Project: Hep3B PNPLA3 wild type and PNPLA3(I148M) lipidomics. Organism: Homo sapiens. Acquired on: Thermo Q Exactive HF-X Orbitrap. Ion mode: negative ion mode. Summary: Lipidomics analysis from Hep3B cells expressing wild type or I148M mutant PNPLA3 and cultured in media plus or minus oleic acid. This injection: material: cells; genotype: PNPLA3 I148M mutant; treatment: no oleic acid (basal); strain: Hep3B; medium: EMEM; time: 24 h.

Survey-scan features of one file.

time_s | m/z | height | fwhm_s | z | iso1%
591 | 839.620 | 9.0e4 | 18 | - | -
591 | 891.235 | 8.4e4 | 6 | - | -
591 | 1572.084 | 7.7e4 | 5 | 1 | 108
591 | 968.506 | 7.6e4 | 6 | - | -
591 | 645.498 | 7.2e4 | 4 | - | -
591 | 232.986 | 6.2e4 | 11 | - | -
591 | 876.922 | 6.2e4 | 6 | - | -
591 | 892.254 | 5.6e4 | 4 | - | -
591 | 527.467 | 5.2e4 | 13 | - | -
593 | 1019.509 | 3.1e5 | 10 | 1 | 61
593 | 819.519 | 2.6e5 | 8 | - | -
593 | 1013.493 | 1.7e5 | 9 | 1 | 52
593 | 1081.479 | 1.0e5 | 9 | - | -
593 | 771.577 | 7.4e4 | 7 | - | -
593 | 344.979 | 5.9e4 | 69 | - | -
593 | 220.889 | 5.4e4 | 8 | - | -
593 | 870.586 | 4.5e4 | 12 | - | -
593 | 1087.495 | 1.5e5 | 9 | 1 | 55
593 | 221.878 | 4.6e4 | 6 | - | -
593 | 333.095 | 4.2e4 | 7 | - | -
594 | 860.590 | 1.5e5 | 17 | - | -
594 | 221.154 | 7.7e4 | 18 | - | -
594 | 840.622 | 6.4e4 | 6 | - | -
595 | 762.505 | 3.1e5 | 7 | 1 | 76
595 | 299.919 | 1.9e5 | 83 | - | -
595 | 910.506 | 4.8e4 | 11 | - | -
596 | 715.612 | 8.2e4 | 47 | - | -
596 | 922.611 | 7.4e4 | 6 | - | -
596 | 850.485 | 6.3e4 | 7 | - | -
596 | 269.212 | 3.9e4 | 12 | - | -
597 | 804.477 | 2.2e5 | 7 | - | -
597 | 754.464 | 1.4e5 | 8 | 1 | 52
597 | 822.452 | 1.0e5 | 5 | 1 | 41
597 | 756.519 | 6.5e4 | 8 | - | -
597 | 242.994 | 6.4e4 | 5 | - | -
598 | 872.468 | 1.0e5 | 5 | - | -
598 | 936.518 | 5.9e4 | 8 | - | -
598 | 384.935 | 5.7e4 | 11 | - | -
598 | 486.997 | 4.5e4 | 9 | - | -
598 | 316.948 | 4.2e4 | 5 | - | -
598 | 890.439 | 4.2e4 | 5 | - | -
598 | 787.475 | 3.5e4 | 5 | - | -
599 | 763.562 | 2.5e5 | 7 | - | -
599 | 718.483 | 2.0e5 | 5 | - | -
599 | 664.478 | 6.9e4 | 7 | - | -
599 | 264.934 | 3.7e4 | 5 | - | -
600 | 751.525 | 4.8e4 | 8 | - | -
600 | 232.931 | 4.5e4 | 4 | - | -
601 | 271.016 | 1.3e5 | 12 | - | -
601 | 767.529 | 3.7e4 | 7 | - | -
601 | 764.565 | 1.2e5 | 8 | - | -
601 | 329.033 | 8.3e4 | 15 | - | -
601 | 676.492 | 7.3e4 | 11 | - | -
601 | 804.577 | 4.3e4 | 5 | - | -
601 | 359.071 | 3.8e4 | 5 | - | -
601 | 250.964 | 3.5e4 | 5 | - | -
602 | 780.481 | 9.4e4 | 16 | - | -
602 | 786.537 | 9.1e4 | 6 | - | -
602 | 748.570 | 5.7e4 | 5 | - | -
602 | 454.435 | 4.5e4 | 13 | - | -
602 | 242.176 | 4.3e4 | 14 | - | -
603 | 529.390 | 8.2e4 | 8 | - | -
603 | 311.223 | 4.3e4 | 13 | - | -
603 | 356.144 | 4.0e4 | 13 | - | -
604 | 830.495 | 6.7e4 | 12 | - | -
605 | 730.548 | 1.6e5 | 9 | 1 | 47
605 | 785.536 | 1.1e5 | 7 | - | -
605 | 1297.762 | 8.8e4 | 6 | 1 | 75
605 | 313.238 | 5.8e4 | 8 | - | -
606 | 960.520 | 3.0e5 | 12 | 1 | 55
606 | 759.562 | 2.8e5 | 11 | 1 | 46
606 | 816.514 | 8.2e4 | 4 | - | -
606 | 1090.477 | 7.8e4 | 8 | - | -
606 | 619.467 | 6.1e4 | 15 | - | -
606 | 206.392 | 5.5e4 | 10 | - | -
606 | 1096.494 | 4.2e4 | 9 | - | -
606 | 206.013 | 4.1e4 | 6 | - | -
607 | 1028.508 | 1.1e5 | 12 | - | -
607 | 938.525 | 9.1e4 | 9 | - | -
607 | 908.507 | 7.8e4 | 8 | - | -
607 | 1672.077 | 7.3e4 | 8 | 1 | 116
608 | 954.503 | 2.4e5 | 12 | - | -
608 | 766.528 | 1.6e5 | 13 | - | -
608 | 845.519 | 1.5e5 | 6 | 1 | 68
608 | 824.962 | 1.2e5 | 4 | 2 | 151
608 | 825.477 | 1.1e5 | 8 | 2 | 59
608 | 206.142 | 1.0e5 | 13 | - | -
608 | 206.136 | 9.6e4 | 12 | - | -
608 | 1539.045 | 8.7e4 | 4 | - | -
608 | 1555.075 | 7.0e4 | 7 | - | -
608 | 206.387 | 6.0e4 | 9 | - | -
608 | 239.129 | 4.7e4 | 13 | - | -
609 | 796.516 | 1.9e5 | 13 | - | -
609 | 214.514 | 1.7e5 | 5 | - | -
609 | 926.592 | 1.6e5 | 9 | 1 | 59
609 | 817.689 | 1.1e5 | 10 | - | -
609 | 1022.491 | 9.9e4 | 12 | - | -
609 | 825.102 | 9.5e4 | 5 | - | -
609 | 781.484 | 4.7e4 | 10 | - | -
610 | 1848.213 | 1.5e5 | 8 | 1 | 111
610 | 814.516 | 9.9e4 | 12 | - | -
610 | 818.677 | 6.6e4 | 6 | - | -
610 | 210.883 | 4.0e4 | 9 | - | -
610 | 1136.655 | 3.1e5 | 8 | 1 | 71
610 | 1630.105 | 1.3e5 | 10 | 1 | 82
610 | 955.507 | 1.0e5 | 12 | - | -
610 | 1607.100 | 8.3e4 | 7 | - | -
610 | 409.311 | 5.8e4 | 7 | - | -
610 | 782.534 | 5.3e4 | 5 | - | -
611 | 824.474 | 2.5e5 | 7 | - | -
611 | 830.518 | 9.8e4 | 6 | - | -
611 | 724.494 | 7.5e4 | 9 | - | -
611 | 1029.511 | 7.0e4 | 10 | - | -
611 | 901.543 | 6.7e4 | 4 | - | -
612 | 795.519 | 1.8e5 | 10 | - | -
612 | 986.536 | 8.6e4 | 12 | - | -
612 | 1023.496 | 6.5e4 | 7 | - | -
614 | 918.549 | 2.7e5 | 15 | 1 | 58
615 | 239.092 | 6.6e4 | 9 | - | -
615 | 495.479 | 6.5e4 | 22 | - | -
616 | 872.467 | 2.5e5 | 5 | 1 | 41
616 | 1516.037 | 1.7e5 | 8 | 1 | 101
616 | 1542.055 | 1.7e5 | 12 | 1 | 85
616 | 816.510 | 7.5e4 | 11 | - | -
616 | 271.228 | 5.1e4 | 17 | - | -
617 | 871.534 | 3.1e5 | 11 | 1 | 48
617 | 866.450 | 1.6e5 | 6 | 1 | 52
617 | 838.539 | 1.4e5 | 5 | - | -
617 | 1473.988 | 1.3e5 | 4 | 1 | 89
617 | 1501.008 | 1.0e5 | 7 | - | -
617 | 313.238 | 5.4e4 | 8 | - | -
618 | 940.453 | 1.0e5 | 6 | - | -
618 | 551.480 | 8.9e4 | 14 | - | -
618 | 294.179 | 8.0e4 | 33 | - | -
618 | 742.351 | 7.2e4 | 5 | - | -
618 | 203.060 | 6.1e4 | 9 | - | -
618 | 426.404 | 5.6e4 | 11 | - | -
618 | 674.476 | 2.6e5 | 8 | 1 | 45
618 | 868.531 | 1.6e5 | 21 | 1 | 56
618 | 831.647 | 8.7e4 | 30 | - | -
618 | 1568.073 | 7.7e4 | 7 | - | -
619 | 1500.003 | 1.3e5 | 4 | - | -
620 | 898.482 | 1.9e5 | 11 | - | -
620 | 411.384 | 1.1e5 | 37 | - | -
620 | 280.983 | 5.6e4 | 15 | - | -
620 | 730.647 | 4.4e4 | 8 | - | -
621 | 207.088 | 6.9e4 | 11 | - | -
622 | 740.519 | 1.6e5 | 12 | - | -
622 | 768.680 | 9.4e4 | 7 | - | -
623 | 800.611 | 3.0e5 | 15 | - | -
623 | 735.581 | 2.0e5 | 17 | - | -
623 | 694.482 | 1.9e5 | 10 | 1 | 52
623 | 750.528 | 1.8e5 | 16 | - | -
623 | 927.521 | 1.8e5 | 6 | 1 | 52
623 | 702.506 | 1.5e5 | 15 | - | -
623 | 214.135 | 1.4e5 | 108 | - | -
623 | 1526.019 | 1.3e5 | 6 | 1 | 90
623 | 966.470 | 1.0e5 | 5 | - | -
623 | 482.335 | 8.5e4 | 19 | - | -
623 | 798.651 | 8.1e4 | 7 | - | -
623 | 297.162 | 6.6e4 | 17 | - | -
624 | 815.651 | 2.2e5 | 15 | 1 | 61
624 | 892.466 | 1.8e5 | 7 | 1 | 46
624 | 815.508 | 1.4e5 | 12 | - | -
624 | 727.601 | 1.3e5 | 20 | 1 | 62
624 | 876.496 | 1.0e5 | 7 | - | -
624 | 899.486 | 1.0e5 | 10 | - | -
624 | 730.657 | 8.5e4 | 13 | - | -
624 | 708.518 | 7.0e4 | 14 | - | -
624 | 248.953 | 6.1e4 | 28 | - | -
624 | 681.615 | 5.4e4 | 12 | - | -
624 | 211.097 | 5.2e4 | 25 | - | -
625 | 686.477 | 2.7e5 | 9 | 1 | 55
625 | 859.584 | 2.0e5 | 16 | 1 | 53
625 | 727.644 | 1.8e5 | 20 | - | -
625 | 571.469 | 9.9e4 | 5 | - | -
625 | 701.616 | 7.4e4 | 9 | - | -
625 | 895.550 | 7.2e4 | 5 | - | -
625 | 242.176 | 5.3e4 | 8 | - | -
626 | 544.450 | 1.1e5 | 6 | - | -
626 | 481.462 | 9.0e4 | 33 | - | -
626 | 743.634 | 7.4e4 | 11 | - | -
626 | 846.531 | 7.4e4 | 8 | - | -
626 | 951.522 | 2.9e5 | 5 | 1 | 54
626 | 508.473 | 1.2e5 | 6 | - | -
626 | 744.595 | 8.8e4 | 8 | - | -
626 | 796.592 | 8.7e4 | 16 | - | -
626 | 722.500 | 7.0e4 | 9 | - | -
626 | 683.610 | 5.9e4 | 12 | - | -
626 | 700.621 | 5.7e4 | 8 | - | -
626 | 906.547 | 4.4e4 | 5 | - | -
627 | 841.522 | 3.0e5 | 10 | 1 | 64
627 | 906.616 | 3.0e5 | 8 | 1 | 60
627 | 711.653 | 2.4e5 | 16 | - | -
627 | 760.558 | 2.1e5 | 8 | 1 | 60
627 | 953.536 | 1.6e5 | 8 | 1 | 39
627 | 823.624 | 1.2e5 | 13 | - | -
627 | 909.508 | 8.0e4 | 14 | 1 | 73
627 | 714.553 | 6.9e4 | 5 | - | -
627 | 212.910 | 5.6e4 | 6 | - | -
628 | 794.556 | 3.1e5 | 11 | - | -
628 | 1094.683 | 1.9e5 | 6 | 1 | 61
628 | 329.033 | 9.0e4 | 13 | - | -
628 | 935.564 | 6.5e4 | 7 | - | -
628 | 228.906 | 5.2e4 | 7 | - | -
628 | 527.466 | 4.4e4 | 11 | - | -
629 | 226.978 | 1.9e5 | 10 | - | -
629 | 699.616 | 1.1e5 | 14 | - | -
629 | 407.168 | 8.2e4 | 25 | - | -
629 | 495.478 | 6.1e4 | 5 | - | -
629 | 236.930 | 5.4e4 | 7 | - | -
630 | 833.519 | 1.8e5 | 8 | - | -
630 | 856.533 | 1.1e5 | 11 | - | -
630 | 878.581 | 9.3e4 | 13 | - | -
630 | 271.016 | 6.3e4 | 11 | - | -
630 | 903.493 | 5.3e4 | 8 | - | -
631 | 795.555 | 1.3e5 | 8 | - | -
631 | 835.531 | 1.0e5 | 7 | - | -
631 | 721.502 | 7.2e4 | 4 | - | -
631 | 782.534 | 6.3e4 | 6 | - | -
632 | 902.593 | 1.2e5 | 7 | - | -
633 | 720.497 | 8.8e4 | 8 | - | -
633 | 843.523 | 8.0e4 | 7 | - | -
634 | 939.522 | 1.5e5 | 6 | - | -
634 | 1574.096 | 1.5e5 | 7 | 1 | 87
634 | 220.877 | 8.4e4 | 3 | - | -
635 | 1477.099 | 2.3e5 | 6 | 1 | 70
635 | 214.516 | 1.8e5 | 14 | - | -
635 | 1476.098 | 1.4e5 | 6 | - | -
635 | 831.528 | 1.4e5 | 11 | - | -
635 | 818.497 | 1.2e5 | 8 | - | -
635 | 1466.090 | 7.2e4 | 5 | - | -
636 | 687.511 | 2.1e5 | 11 | - | -
636 | 1503.111 | 1.2e5 | 6 | - | -
636 | 1487.081 | 8.8e4 | 6 | - | -
636 | 313.238 | 6.4e4 | 13 | - | -
637 | 1491.113 | 9.3e4 | 6 | - | -
638 | 862.548 | 1.5e5 | 10 | - | -
638 | 741.607 | 1.1e5 | 7 | - | -
638 | 302.829 | 1.1e5 | 20 | - | -
639 | 748.632 | 3.1e5 | 8 | - | -
639 | 834.527 | 2.2e5 | 15 | - | -
639 | 742.635 | 2.0e5 | 12 | - | -
639 | 1586.108 | 1.6e5 | 9 | 1 | 55
639 | 754.575 | 1.5e5 | 7 | - | -
639 | 688.495 | 1.0e5 | 11 | - | -
640 | 737.537 | 1.9e5 | 12 | - | -
640 | 738.542 | 1.6e5 | 11 | - | -
640 | 1511.085 | 1.2e5 | 8 | - | -
640 | 580.468 | 1.1e5 | 6 | - | -
640 | 844.596 | 9.6e4 | 11 | - | -
641 | 764.557 | 1.7e5 | 9 | 1 | 45
641 | 481.462 | 1.1e5 | 16 | - | -
642 | 650.488 | 2.8e5 | 8 | - | -
642 | 945.510 | 1.5e5 | 11 | - | -
642 | 597.485 | 1.4e5 | 5 | - | -
642 | 1025.253 | 1.1e5 | 13 | - | -
642 | 241.996 | 6.2e4 | 6 | - | -
643 | 570.466 | 1.3e5 | 7 | - | -
643 | 1026.254 | 1.2e5 | 7 | - | -
643 | 980.519 | 1.1e5 | 8 | - | -
643 | 820.570 | 9.6e4 | 14 | - | -
643 | 952.609 | 8.4e4 | 5 | - | -
643 | 294.179 | 6.5e4 | 8 | - | -
644 | 986.535 | 1.1e5 | 7 | - | -
644 | 1622.118 | 6.4e4 | 4 | - | -
645 | 481.332 | 2.7e5 | 17 | 1 | 36
645 | 843.593 | 1.5e5 | 11 | - | -
645 | 212.640 | 7.0e4 | 5 | - | -
646 | 815.650 | 2.7e5 | 10 | 1 | 64
646 | 1656.121 | 1.5e5 | 6 | 1 | 116
646 | 743.595 | 1.4e5 | 11 | - | -
646 | 741.513 | 6.9e4 | 8 | - | -
646 | 816.606 | 6.6e4 | 4 | - | -
646 | 766.534 | 5.7e4 | 4 | - | -
647 | 722.617 | 2.2e5 | 12 | 1 | 47
647 | 771.518 | 2.0e5 | 11 | - | -
647 | 747.506 | 2.0e5 | 10 | - | -
647 | 1453.095 | 1.8e5 | 10 | 1 | 96
647 | 686.478 | 1.8e5 | 5 | - | -
647 | 823.549 | 1.6e5 | 5 | - | -
647 | 977.766 | 1.6e5 | 4 | 1 | 64
647 | 702.587 | 1.4e5 | 7 | - | -
647 | 847.538 | 1.3e5 | 6 | - | -
647 | 727.601 | 1.3e5 | 16 | 1 | 45
647 | 795.519 | 1.2e5 | 4 | - | -
647 | 849.565 | 1.2e5 | 5 | - | -
647 | 792.549 | 6.8e4 | 4 | - | -
647 | 211.097 | 5.1e4 | 5 | - | -
647 | 509.494 | 5.1e4 | 6 | - | -
648 | 311.169 | 2.6e5 | 8 | - | -
648 | 433.330 | 2.3e5 | 4 | - | -
648 | 483.442 | 1.8e5 | 9 | - | -
648 | 264.934 | 1.4e5 | 11 | - | -
648 | 519.347 | 1.2e5 | 6 | - | -
648 | 720.497 | 9.7e4 | 5 | - | -
648 | 204.041 | 6.3e4 | 6 | - | -
648 | 212.881 | 5.3e4 | 10 | - | -
648 | 795.681 | 4.4e4 | 4 | - | -
649 | 747.522 | 2.7e5 | 5 | 1 | 59
649 | 475.360 | 2.6e5 | 7 | 1 | 45
649 | 781.632 | 2.2e5 | 13 | - | -
649 | 806.535 | 2.2e5 | 6 | - | -
649 | 511.326 | 1.7e5 | 4 | - | -
649 | 297.162 | 1.4e5 | 12 | - | -
649 | 411.384 | 1.4e5 | 10 | - | -
649 | 711.653 | 1.4e5 | 20 | - | -
649 | 553.338 | 1.1e5 | 5 | - | -
649 | 724.493 | 1.1e5 | 5 | - | -
649 | 501.268 | 1.0e5 | 4 | - | -
649 | 265.148 | 9.5e4 | 5 | - | -
649 | 495.479 | 8.9e4 | 6 | - | -
649 | 730.657 | 7.8e4 | 11 | - | -
649 | 383.353 | 7.6e4 | 10 | - | -
649 | 761.605 | 7.0e4 | 8 | - | -
649 | 297.243 | 6.5e4 | 9 | - | -
649 | 806.496 | 6.2e4 | 6 | - | -
650 | 1556.087 | 3.1e5 | 6 | 1 | 74
650 | 562.229 | 2.9e5 | 5 | - | -
650 | 473.344 | 2.6e5 | 5 | - | -
650 | 557.229 | 2.5e5 | 6 | 1 | 36
650 | 325.184 | 2.4e5 | 6 | - | -
650 | 531.350 | 2.3e5 | 5 | - | -
650 | 439.416 | 1.9e5 | 8 | - | -
650 | 425.400 | 1.7e5 | 20 | - | -
650 | 732.625 | 1.4e5 | 18 | - | -
650 | 798.532 | 1.4e5 | 9 | - | -
650 | 485.273 | 1.3e5 | 4 | - | -
650 | 242.176 | 1.3e5 | 11 | - | -
650 | 297.153 | 1.1e5 | 6 | - | -
650 | 267.010 | 1.1e5 | 8 | - | -
650 | 808.551 | 1.1e5 | 10 | - | -
650 | 329.233 | 1.0e5 | 5 | - | -
650 | 914.578 | 1.0e5 | 5 | - | -
650 | 421.226 | 8.7e4 | 6 | - | -
650 | 579.313 | 8.6e4 | 5 | - | -
650 | 821.528 | 7.9e4 | 5 | - | -
650 | 850.613 | 7.3e4 | 5 | - | -
650 | 1456.060 | 2.8e5 | 6 | 1 | 88
650 | 736.493 | 2.7e5 | 7 | 1 | 34
650 | 455.410 | 2.3e5 | 8 | 1 | 35
650 | 479.352 | 2.2e5 | 7 | - | -
650 | 397.369 | 1.8e5 | 7 | - | -
650 | 735.581 | 1.7e5 | 9 | 1 | 47
650 | 504.354 | 1.7e5 | 5 | - | -
650 | 659.465 | 1.7e5 | 10 | - | -
650 | 453.431 | 1.7e5 | 10 | - | -
650 | 1583.108 | 1.5e5 | 14 | - | -
650 | 339.200 | 1.2e5 | 11 | - | -
650 | 242.943 | 1.1e5 | 17 | - | -
650 | 884.538 | 1.0e5 | 4 | - | -
650 | 315.254 | 8.8e4 | 9 | - | -
650 | 699.617 | 8.4e4 | 12 | - | -
650 | 865.559 | 8.1e4 | 4 | - | -
650 | 299.259 | 7.9e4 | 5 | - | -
650 | 769.700 | 7.6e4 | 4 | - | -
650 | 1489.168 | 7.0e4 | 4 | - | -
650 | 743.632 | 7.0e4 | 8 | - | -
651 | 734.536 | 2.0e5 | 4 | - | -
651 | 832.503 | 1.9e5 | 8 | - | -
651 | 830.598 | 1.8e5 | 4 | - | -
651 | 1447.123 | 1.7e5 | 4 | 1 | 75
651 | 902.591 | 1.5e5 | 10 | - | -
651 | 756.409 | 1.5e5 | 8 | - | -
651 | 768.681 | 1.4e5 | 9 | - | -
651 | 831.648 | 1.3e5 | 4 | - | -
651 | 232.986 | 1.2e5 | 6 | - | -
651 | 1027.253 | 9.9e4 | 11 | - | -
651 | 269.131 | 6.1e4 | 9 | - | -
652 | 1463.079 | 1.6e5 | 4 | - | -
652 | 1568.067 | 1.4e5 | 6 | 1 | 94
652 | 1465.074 | 1.2e5 | 6 | 1 | 86
652 | 210.883 | 7.8e4 | 5 | - | -
653 | 249.978 | 2.4e5 | 4 | - | -
653 | 750.609 | 1.8e5 | 11 | - | -
653 | 886.506 | 1.2e5 | 13 | - | -
654 | 892.466 | 2.2e5 | 6 | 1 | 45
654 | 898.482 | 1.6e5 | 7 | - | -
654 | 1594.084 | 1.2e5 | 4 | - | -
655 | 822.530 | 1.7e5 | 10 | - | -
655 | 762.885 | 1.5e5 | 8 | - | -
655 | 762.114 | 1.1e5 | 9 | 3 | 214
656 | 762.903 | 1.9e5 | 6 | - | -
657 | 1562.042 | 9.5e4 | 4 | 1 | 89
658 | 1552.035 | 2.2e5 | 6 | 1 | 79
658 | 713.561 | 2.0e5 | 10 | - | -
658 | 1582.103 | 1.7e5 | 11 | - | -
658 | 236.105 | 1.0e5 | 10 | - | -
658 | 662.477 | 3.0e5 | 8 | - | -
658 | 864.575 | 2.7e5 | 13 | 1 | 64
658 | 766.519 | 2.5e5 | 12 | - | -
659 | 747.510 | 1.4e5 | 7 | - | -
660 | 1576.076 | 2.0e5 | 9 | 1 | 110
660 | 788.111 | 1.0e5 | 5 | - | -
661 | 740.513 | 1.6e5 | 19 | - | -
661 | 793.533 | 1.5e5 | 14 | - | -
661 | 890.525 | 1.4e5 | 14 | - | -
662 | 1546.085 | 2.0e5 | 8 | 1 | 78
662 | 1641.097 | 2.0e5 | 4 | 1 | 119
662 | 771.268 | 1.7e5 | 17 | - | -
